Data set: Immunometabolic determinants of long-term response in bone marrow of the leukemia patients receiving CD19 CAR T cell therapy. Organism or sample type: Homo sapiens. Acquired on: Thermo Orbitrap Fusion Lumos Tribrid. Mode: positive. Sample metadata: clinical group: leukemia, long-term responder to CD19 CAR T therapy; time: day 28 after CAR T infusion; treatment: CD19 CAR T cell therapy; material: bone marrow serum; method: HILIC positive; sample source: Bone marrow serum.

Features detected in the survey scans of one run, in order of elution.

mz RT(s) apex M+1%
757.557 198 1.7e6 -
84.285 198 1.6e6 -
189.642 198 1.6e5 -
84.398 199 3.2e5 -
113.071 199 1.7e5 -
264.175 200 2.5e5 -
178.289 200 1.5e6 -
235.119 200 2.9e5 -
130.065 200 1.9e5 -
153.066 201 1.1e6 -
396.347 201 1.7e5 -
506.274 201 1.8e5 -
680.481 202 1.6e5 -
108.081 202 1.6e5 -
153.139 202 1.5e5 -
114.091 203 1.1e6 -
731.541 203 7.3e5 -
746.568 203 2.8e5 60
379.174 203 2.0e5 -
247.088 203 1.8e5 -
282.279 203 1.8e5 -
84.063 203 1.7e5 -
733.557 204 1.1e6 -
744.553 204 7.3e5 -
258.206 204 3.5e5 -
416.264 204 3.2e5 -
526.432 204 1.5e5 -
367.238 204 1.7e5 -
157.076 204 1.6e5 -
186.995 205 2.8e5 -
268.998 205 2.2e5 -
394.353 205 2.0e5 -
745.557 205 2.7e5 -
313.118 205 2.1e5 -
115.123 205 1.7e5 -
210.160 205 1.6e5 -
122.071 206 2.8e5 -
284.092 206 1.6e5 -
178.289 206 1.0e6 -
186.112 206 2.1e5 -
